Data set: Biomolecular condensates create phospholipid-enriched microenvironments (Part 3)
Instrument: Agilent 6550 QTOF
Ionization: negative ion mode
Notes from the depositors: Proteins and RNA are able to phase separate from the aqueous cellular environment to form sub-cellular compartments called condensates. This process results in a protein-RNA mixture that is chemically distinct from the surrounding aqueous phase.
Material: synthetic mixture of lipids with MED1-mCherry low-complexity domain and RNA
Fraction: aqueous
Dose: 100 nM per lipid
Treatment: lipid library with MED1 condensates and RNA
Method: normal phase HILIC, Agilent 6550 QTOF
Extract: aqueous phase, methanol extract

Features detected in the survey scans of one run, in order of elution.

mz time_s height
254.996 1571 7.2e3
289.217 1572 1.0e4
205.022 1572 8.7e3
333.037 1572 7.3e3
285.991 1572 6.7e3
296.009 1573 1.7e4
283.264 1573 7.9e3
635.144 1574 3.9e4
289.030 1574 1.0e4
55.019 1574 9.2e3
173.081 1574 7.7e3
153.015 1574 7.6e3
87.009 1575 9.2e3
462.120 1575 8.2e3
208.032 1576 8.9e3
320.059 1577 7.5e3
205.025 1578 9.9e3
987.172 1578 8.9e3
308.106 1578 8.6e3
349.001 1578 8.2e3
354.031 1579 1.5e4
674.041 1579 1.1e4
206.015 1579 1.0e4
408.992 1579 8.2e3
333.037 1579 7.4e3
288.034 1580 1.4e4
949.216 1580 8.2e3
308.999 1582 1.2e4
636.147 1582 1.1e4
145.049 1583 1.9e4
115.076 1583 1.1e4
161.936 1583 9.8e3
421.105 1583 8.3e3
192.016 1584 1.4e4
339.017 1584 1.0e4
187.096 1584 1.0e4
207.995 1584 8.3e3
266.150 1584 8.2e3
237.036 1585 2.3e4
971.198 1585 9.4e3
417.074 1586 1.0e4
376.986 1586 8.5e3
350.052 1587 1.9e4
349.057 1587 1.9e4
259.002 1587 9.8e3
155.071 1588 1.2e4
289.223 1588 1.1e4
973.154 1589 1.3e4
113.989 1589 1.1e4
192.991 1590 1.0e4
643.111 1591 3.2e4
249.036 1591 1.1e4
208.142 1592 1.7e4
445.106 1592 1.0e4
145.014 1592 1.0e4
249.185 1593 1.2e4
431.090 1593 9.3e3
185.155 1594 1.5e4
277.145 1594 1.3e4
353.032 1594 1.3e4
231.139 1595 1.1e4
209.081 1595 9.4e3
202.999 1596 1.1e4
951.171 1597 1.3e4
230.987 1597 1.1e4
103.023 1599 1.9e4
141.092 1599 1.2e4
328.084 1599 1.2e4
463.116 1600 1.2e4
287.037 1601 1.1e4
633.186 1603 1.4e4
249.185 1605 1.1e4
205.025 1605 1.0e4
132.037 1606 1.2e4
192.033 1607 2.7e4
212.981 1607 1.1e4
957.182 1608 1.9e4
650.100 1608 1.8e4
230.987 1608 9.7e3
622.132 1609 2.0e4
309.034 1609 1.4e4
157.089 1609 1.3e4
431.090 1609 9.6e3
641.152 1610 1.7e4
176.021 1610 1.7e4
295.011 1613 1.0e4
142.994 1614 1.1e4
176.999 1614 1.1e4
187.062 1615 1.1e4
239.033 1617 1.6e4
933.243 1617 9.7e3
341.009 1620 1.6e4
209.154 1620 1.4e4
248.040 1620 1.1e4
275.057 1621 1.3e4
936.204 1621 1.3e4
289.238 1621 1.1e4
326.992 1623 1.5e4
207.010 1623 1.2e4
193.012 1624 1.7e4
295.156 1625 1.6e4
180.990 1625 1.3e4
226.992 1626 1.6e4
325.195 1626 1.2e4
277.144 1628 1.3e4
164.041 1628 1.1e4
192.016 1632 1.4e4
61.018 1633 1.2e4
133.011 1634 1.4e4
129.092 1634 1.2e4
373.008 1636 1.3e4
252.004 1638 1.3e4
176.999 1638 1.1e4
355.027 1648 1.3e4
339.180 1650 1.2e4
252.004 1651 1.2e4
369.193 1651 1.2e4
235.161 1653 1.4e4
188.025 1656 1.5e4
637.091 1657 1.4e4
256.236 1657 1.4e4
257.139 1663 1.5e4
192.033 1666 2.6e4
275.056 1666 1.2e4
146.013 1673 1.8e4
131.072 1673 1.4e4
231.050 1674 1.5e4
42.002 1674 1.2e4
335.045 1677 1.5e4
193.012 1678 1.7e4
118.023 1679 1.6e4
295.155 1681 1.4e4
185.155 1682 1.4e4
75.009 1692 1.6e4
289.247 1699 1.5e4
192.016 1700 1.4e4
296.009 1701 1.5e4
418.031 1701 1.4e4
192.033 1708 2.5e4
75.009 1712 1.5e4
174.039 1713 1.7e4
192.031 1725 2.4e4
209.028 1725 1.6e4
289.247 1727 1.6e4
237.147 1731 1.4e4
